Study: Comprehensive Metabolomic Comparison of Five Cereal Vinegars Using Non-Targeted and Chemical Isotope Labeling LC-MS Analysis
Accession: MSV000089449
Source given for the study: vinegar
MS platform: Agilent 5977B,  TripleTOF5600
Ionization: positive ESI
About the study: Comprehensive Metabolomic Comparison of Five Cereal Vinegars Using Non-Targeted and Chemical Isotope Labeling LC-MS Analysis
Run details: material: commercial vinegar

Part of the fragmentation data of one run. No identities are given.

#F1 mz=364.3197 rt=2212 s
strong (>30%): 94.0313 112.0463 188.0230
medium (5-30%): 91.0521

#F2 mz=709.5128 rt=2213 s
strong (>30%): 496.2677 552.3390 608.3955 664.4484 709.5046
medium (5-30%): 384.1490 439.1949 440.1949 440.2127 495.2571 496.2910 551.3333 607.4033 663.4524
weak (<5%): 383.1359 495.2821 496.2437 551.3048 608.3458 608.3732 608.4328

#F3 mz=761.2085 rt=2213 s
strong (>30%): 282.0526 761.2077
medium (5-30%): 73.0468 147.0695 281.0383 283.0434 284.0474 342.9980 432.0769
weak (<5%): 221.0883 223.0842

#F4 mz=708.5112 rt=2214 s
strong (>30%): 495.2650 551.3288 607.3915 663.4501 708.5053
medium (5-30%): 327.0820 383.1385 439.2011
weak (<5%): 663.3925

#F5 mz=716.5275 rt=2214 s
strong (>30%): 511.3888 681.4861
medium (5-30%): 125.0980 227.1255 397.2130 397.2342 415.2159 415.2377 511.4148
weak (<5%): 171.1030

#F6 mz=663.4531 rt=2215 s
strong (>30%): 439.2025 495.2632 551.3223 607.3887 663.4494
medium (5-30%): 136.0640 327.0791 383.1420 493.6859 495.2324 551.3474 607.3541
weak (<5%): 251.0495

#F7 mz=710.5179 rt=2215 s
strong (>30%): 608.3969 609.3972 665.4580 710.5141
medium (5-30%): 383.1416 384.1436 385.1456 440.1967 440.2127 441.2088 496.2529 497.2569 497.2844 552.3388 553.3210 609.4255
weak (<5%): 553.3110

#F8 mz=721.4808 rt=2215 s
strong (>30%): 721.4745
medium (5-30%): 533.3897
weak (<5%): 227.1252

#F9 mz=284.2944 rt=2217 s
strong (>30%): 73.0305 80.9464 82.9496 109.1015

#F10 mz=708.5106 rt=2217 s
strong (>30%): 495.2641 551.3257 607.3917 663.4547 708.5095
medium (5-30%): 327.0789 383.1423 439.2047

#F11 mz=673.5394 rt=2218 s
strong (>30%): 80.9477 499.3666

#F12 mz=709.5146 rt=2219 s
strong (>30%): 496.2727 664.4543 709.5117
medium (5-30%): 384.1458 439.2014 440.2100 495.2606 551.3163 552.3312 552.3566 607.3955 608.3796 608.4112 663.4708
weak (<5%): 328.0866 383.1292 383.1628 439.2198 496.2397 551.3502 607.3760

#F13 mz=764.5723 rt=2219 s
strong (>30%): 102.1303 663.4364 764.5616
medium (5-30%): 101.0717 256.8270 495.2784 548.5938 607.3941 663.4501 663.4825
weak (<5%): 434.8433

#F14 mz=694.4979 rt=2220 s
strong (>30%): 309.2772 311.2943 383.1364 439.1965 495.2821 551.3359 607.3964 663.4652
medium (5-30%): 495.2469 551.3177 663.4150 677.6230
weak (<5%): 483.3873

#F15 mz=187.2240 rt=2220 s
strong (>30%): 59.9317 100.9547
medium (5-30%): 60.9374 86.9413 100.9634 101.9644 143.0732

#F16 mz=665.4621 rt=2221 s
strong (>30%): 496.2724 497.2652 665.4687
medium (5-30%): 327.0750 328.0777 329.0791 383.1450 384.1526 440.2050 441.1983 441.2217 496.2487 552.3160 552.3370 553.3209 553.3462 608.3804 608.4041 609.3710 609.4016
weak (<5%): 385.1428 440.2258

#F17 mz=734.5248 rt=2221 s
strong (>30%): 72.0835 283.2713
medium (5-30%): 595.5710

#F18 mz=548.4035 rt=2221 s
strong (>30%): 193.0165 270.2379 305.1303 306.1488
medium (5-30%): 109.0992

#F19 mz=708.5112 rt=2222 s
strong (>30%): 439.2021 495.2700 551.3300 607.3935 663.4539 708.5073
medium (5-30%): 327.0803 383.1373

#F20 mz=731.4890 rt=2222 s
strong (>30%): 495.2668
medium (5-30%): 69.0440

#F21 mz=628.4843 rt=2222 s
strong (>30%): 355.2092 404.1233 516.2653 628.4863
medium (5-30%): 136.0441 404.0972 404.1411 453.3572 611.4459

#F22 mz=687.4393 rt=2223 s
strong (>30%): 687.4410
medium (5-30%): 344.0170 430.0871
weak (<5%): 221.1008 222.0808 343.0082 356.0829 357.0530

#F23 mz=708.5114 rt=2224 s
strong (>30%): 439.2045 495.2658 551.3289 607.3890 663.4521 708.5110
medium (5-30%): 327.0766 383.1421

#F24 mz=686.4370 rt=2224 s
strong (>30%): 686.4393
medium (5-30%): 431.0711 431.0964
weak (<5%): 147.0607 147.0682 209.0208 221.0916 222.0863 266.9983 281.0557 283.0532 341.0121 343.0017 356.0796 357.0642 429.0844 429.1020 430.0863 523.4608

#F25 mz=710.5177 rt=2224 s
strong (>30%): 497.2695 609.3996 665.4639 710.5214
medium (5-30%): 327.0703 440.1993 441.2126 496.2594 496.2762 552.3312 553.3220 553.3503 608.3696 608.4171 664.4393
weak (<5%): 328.0703 439.2062 441.1881 441.2215 495.2629 497.3110 608.3911

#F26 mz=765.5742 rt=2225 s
strong (>30%): 102.1293
medium (5-30%): 495.2695 608.3969
weak (<5%): 103.1292

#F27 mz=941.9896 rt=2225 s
strong (>30%): 941.6940 941.9755
medium (5-30%): 942.0275
weak (<5%): 941.7568

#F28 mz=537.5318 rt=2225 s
strong (>30%): 281.0493 282.0568 282.2774
medium (5-30%): 73.0494 147.0586 281.0715 281.3058 282.0342 326.9526 327.9647 415.0359 520.1486 537.5322
weak (<5%): 223.0631 267.0119 299.3103 504.0927

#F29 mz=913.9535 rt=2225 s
strong (>30%): 784.7929 913.9519
medium (5-30%): 368.9266 784.7529 784.8440

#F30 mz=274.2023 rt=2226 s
strong (>30%): 201.0462
medium (5-30%): 57.0716 70.0687 77.0399 88.0776 102.0911 128.0612 152.0651 171.0355 173.0514 230.2533 256.2613
weak (<5%): 51.0268 71.0868 72.0835 95.0048 133.0237 153.0751 154.0704 158.0991

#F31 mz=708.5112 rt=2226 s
strong (>30%): 439.2054 495.2658 551.3276 607.3898 663.4535 708.5108
medium (5-30%): 327.0777 383.1385

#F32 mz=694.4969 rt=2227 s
strong (>30%): 439.2001 607.4011 663.4662
medium (5-30%): 311.3022 495.2417 495.2573 495.2824 551.2965 551.3190 551.3661 607.3320 607.3740 663.4380
weak (<5%): 251.0436 663.4138

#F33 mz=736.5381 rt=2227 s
strong (>30%): 74.0997 439.2081 495.2743 551.3347 607.3995 663.4437 736.5295
medium (5-30%): 72.0847 74.1087 327.0630 383.1381 495.2459 607.3716 663.3983 663.4570 663.4717

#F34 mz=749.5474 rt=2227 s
strong (>30%): 749.5364
medium (5-30%): 86.0969 87.0564 87.1038 258.8048 495.2743 504.6113

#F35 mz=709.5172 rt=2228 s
strong (>30%): 496.2655 552.3357 608.3920 664.4538 709.5124
medium (5-30%): 383.1411 384.1468 439.2017 440.2110 495.2645 551.3423 607.3788
weak (<5%): 327.0763 439.2208 551.3169 607.4150 663.4244 663.4443 663.4760

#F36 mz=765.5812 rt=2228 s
strong (>30%): 102.1292 765.5916
medium (5-30%): 103.1348
weak (<5%): 196.8634

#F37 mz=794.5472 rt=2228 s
strong (>30%): 495.2659 663.4247
medium (5-30%): 256.8264 383.1476 495.3965 607.4359

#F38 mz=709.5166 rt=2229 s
strong (>30%): 496.2688 552.3336 608.3854 664.4537 709.5143
medium (5-30%): 439.2014 440.2036 495.2639 551.3251 607.4012
weak (<5%): 327.0843 328.0827 383.1320 383.1485 384.1401 551.3503 607.3653 663.4645

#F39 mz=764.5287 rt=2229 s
strong (>30%): 102.1293
medium (5-30%): 101.0686 383.1479 493.3856 495.2431 607.3869 764.5346

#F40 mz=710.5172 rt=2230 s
strong (>30%): 496.2742 497.2694 609.4006 665.4599 710.5173
medium (5-30%): 383.1364 440.2027 441.2087 495.2675 552.3257 552.3535 553.3324 608.3892 664.4670
weak (<5%): 328.0873 385.1400 439.2055 441.1811 553.2987 669.4523

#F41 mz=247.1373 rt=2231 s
strong (>30%): 124.0865
medium (5-30%): 148.0878 189.1190
weak (<5%): 66.0380 83.0608 107.0657 165.1114 189.0540

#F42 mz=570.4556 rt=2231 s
strong (>30%): 133.0871 371.2340 570.4616
medium (5-30%): 174.0175 177.1160 254.8237 285.2989 553.4656

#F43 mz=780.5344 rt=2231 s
strong (>30%): 490.6508 662.5272 663.4707 780.5388
medium (5-30%): 254.8125 256.8209 372.7369 383.1570 546.5961 551.3260
weak (<5%): 198.8629

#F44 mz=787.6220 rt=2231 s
strong (>30%): 787.6133
medium (5-30%): 196.8658

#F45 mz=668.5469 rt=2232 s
strong (>30%): 283.2546 283.2703 311.3026
weak (<5%): 57.0725

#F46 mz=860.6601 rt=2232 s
strong (>30%): 860.6581
medium (5-30%): 843.5757
weak (<5%): 133.0832

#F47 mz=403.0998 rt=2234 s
strong (>30%): 129.0144 313.1013 385.1039
medium (5-30%): 129.0255 139.0010 185.0729 185.0839

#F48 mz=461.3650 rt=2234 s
strong (>30%): 119.0843 120.0926 135.0837 136.0828 401.3429 416.2276

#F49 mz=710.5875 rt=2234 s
strong (>30%): 609.3943 665.4545
medium (5-30%): 383.1483 440.1902 441.2203 496.2689 497.2603 497.3015 552.3256 552.3427 553.3269 553.3508 608.3887 609.3754 664.4497 710.5885
weak (<5%): 384.1393 665.5168

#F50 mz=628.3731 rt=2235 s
strong (>30%): 628.3699
medium (5-30%): 404.1268 516.2393
weak (<5%): 134.0593 136.0418 516.2679 626.3732

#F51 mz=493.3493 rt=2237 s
strong (>30%): 327.2476 493.3559
medium (5-30%): 174.0145 270.2506 327.2637 327.2828 349.2347

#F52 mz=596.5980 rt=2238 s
strong (>30%): 596.5930
medium (5-30%): 283.2531 311.2923 312.3266
weak (<5%): 340.3528

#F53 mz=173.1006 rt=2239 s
strong (>30%): 69.0470 71.0628 76.0230 88.0143 90.9061 103.0328 158.0609
medium (5-30%): 70.0550 103.0231 129.0339 130.0410 155.0598
weak (<5%): 59.9361 61.0017

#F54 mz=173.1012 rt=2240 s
strong (>30%): 69.0435 70.0574 71.0641 76.0242 88.0222 90.9061 103.0321 158.0788
medium (5-30%): 55.0349 77.0402 84.9876 100.1153

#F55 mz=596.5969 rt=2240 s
strong (>30%): 596.5900
medium (5-30%): 311.2878 312.3286
weak (<5%): 102.0920 283.2633 311.3067 340.3525

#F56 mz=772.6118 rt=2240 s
strong (>30%): 772.6201
medium (5-30%): 341.3327 755.5801
weak (<5%): 133.0802

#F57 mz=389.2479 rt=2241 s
strong (>30%): 251.9652 268.0033 356.0755
medium (5-30%): 73.0500 74.0512 250.9676 267.0082 282.0445 372.1032

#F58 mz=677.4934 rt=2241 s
strong (>30%): 677.4584 677.5123 677.5618
medium (5-30%): 677.4876 677.6008
weak (<5%): 677.6341

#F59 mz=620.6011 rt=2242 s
strong (>30%): 282.2867 575.5433 620.5933
medium (5-30%): 282.2699 294.2592 294.2795 575.5673
weak (<5%): 93.0690 111.1205 265.2482

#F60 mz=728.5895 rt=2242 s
strong (>30%): 711.5620 728.5817
medium (5-30%): 133.0889 265.1620 693.5532 711.5265 711.5941
weak (<5%): 89.0647 133.0801 177.1064 177.1161 185.0776 385.3753 455.3374 459.2689

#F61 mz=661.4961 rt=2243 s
strong (>30%): 661.4865
weak (<5%): 397.2947

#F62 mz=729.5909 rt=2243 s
strong (>30%): 729.5880
medium (5-30%): 133.0875 370.7313 712.5550
weak (<5%): 89.0650

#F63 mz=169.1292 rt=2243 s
strong (>30%): 115.0522 141.0591
medium (5-30%): 56.0535 89.0367
